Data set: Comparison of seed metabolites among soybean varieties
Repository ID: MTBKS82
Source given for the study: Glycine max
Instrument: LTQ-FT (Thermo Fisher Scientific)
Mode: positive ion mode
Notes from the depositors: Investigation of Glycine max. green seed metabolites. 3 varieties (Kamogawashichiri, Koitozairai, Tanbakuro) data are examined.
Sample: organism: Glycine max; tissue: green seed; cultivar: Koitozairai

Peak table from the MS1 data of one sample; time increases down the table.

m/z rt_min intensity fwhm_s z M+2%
316.287 33.00 2.4e3 17 - -
378.016 33.00 2.2e3 32 - -
380.038 33.00 2.0e3 210 - -
626.280 33.00 1.3e3 41 - -
1119.667 33.00 1.2e3 23 - -
810.461 33.00 1.0e3 34 2 -
540.947 33.04 3.8e3 15 3 -
1101.828 33.04 1.2e3 23 - -
911.477 33.08 3.1e3 13 - -
376.019 33.08 2.2e3 32 - -
1119.779 33.08 1.9e3 43 - -
611.287 33.08 9.2e2 36 - -
609.268 33.13 1.4e3 43 - -
188.017 33.13 9.5e2 39 - -
117.589 33.13 7.9e2 13 - -
1123.678 33.17 5.1e3 39 1 -
469.354 33.17 3.5e3 36 - -
609.255 33.17 3.3e3 49 - -
304.638 33.17 1.5e3 23 - -
810.326 33.17 1.3e3 32 - -
1102.648 33.17 1.1e3 42 - -
1132.741 33.22 3.1e3 35 1 -
304.634 33.22 1.6e3 40 - -
559.343 33.22 1.1e3 27 - -
609.229 33.22 1.1e3 35 - -
715.591 33.22 1.1e3 40 - -
1139.740 33.22 9.8e2 27 - -
380.011 33.22 8.8e2 20 - -
376.019 33.26 2.4e3 60 - -
811.919 33.26 2.2e3 42 - -
810.396 33.26 1.5e3 39 - -
1025.533 33.31 6.3e3 14 1 26
1140.618 33.31 7.8e2 22 - -
1057.580 33.35 3.2e3 14 - -
1155.524 33.35 2.6e3 14 - -
1172.587 33.35 2.3e3 11 - -
1098.057 33.35 1.7e3 11 - -
1119.816 33.35 1.6e3 46 - -
731.472 33.35 1.4e3 11 - -
380.027 33.35 1.0e3 24 - -
715.575 33.40 1.8e3 33 - -
715.508 33.40 1.7e3 27 - -
609.228 33.40 1.3e3 36 - -
811.444 33.40 1.0e3 33 - -
1139.702 33.40 9.6e2 27 - -
236.185 33.40 8.1e2 22 - -
811.394 33.40 7.4e2 14 - -
811.418 33.44 6.1e3 49 - -
540.612 33.44 3.1e3 47 - -
709.481 33.44 1.9e3 40 - -
551.352 33.44 1.7e3 41 - -
714.588 33.44 1.5e3 37 - -
714.518 33.49 3.4e3 42 - -
1101.643 33.49 1.3e3 22 - -
117.589 33.49 8.9e2 30 - -
1069.483 33.53 3.6e3 14 - -
716.558 33.53 3.1e3 40 - -
1069.406 33.53 2.8e3 11 - -
378.016 33.58 2.6e3 60 - -
236.184 33.58 2.5e3 56 - -
266.234 33.58 2.0e3 16 - -
380.042 33.58 1.5e3 57 - -
1047.058 33.63 4.0e3 22 1 54
381.036 33.63 2.6e3 35 - -
1101.576 33.63 1.6e3 57 - -
1040.000 33.67 6.4e3 19 2 -
1042.557 33.67 6.0e3 25 - -
497.311 33.67 3.7e3 16 - -
893.467 33.67 3.5e3 19 1 -
519.731 33.67 3.5e3 25 2 -
1039.246 33.67 3.1e3 24 2 -
677.343 33.67 2.2e3 19 - -
520.249 33.67 1.8e3 16 - -
519.708 33.67 1.6e3 22 - -
1104.708 33.67 1.6e3 86 - -
519.975 33.67 9.8e2 11 - -
1041.674 33.67 9.7e2 22 - -
380.017 33.67 9.3e2 19 - -
1041.576 33.72 6.1e3 25 - -
1039.342 33.72 4.2e3 19 3 -
519.766 33.72 4.0e3 19 2 -
893.438 33.72 2.8e3 19 1 -
520.267 33.72 2.7e3 19 - -
1039.845 33.72 2.6e3 16 3 -
519.740 33.72 2.2e3 16 - -
1040.948 33.72 2.2e3 19 2 -
519.788 33.72 2.1e3 22 - -
1102.537 33.72 1.4e3 33 - -
266.227 33.72 1.3e3 11 - -
249.206 33.76 5.6e3 25 - -
1039.315 33.76 3.9e3 19 3 -
567.405 33.76 3.5e3 19 - -
519.777 33.76 2.8e3 22 2 -
863.514 33.76 2.7e3 16 - -
764.209 33.76 2.7e3 13 - -
1040.345 33.76 2.3e3 25 3 -
1039.216 33.76 2.2e3 16 2 -
1040.984 33.76 2.1e3 25 2 -
519.716 33.76 1.8e3 13 - -
519.771 33.76 1.8e3 22 2 -
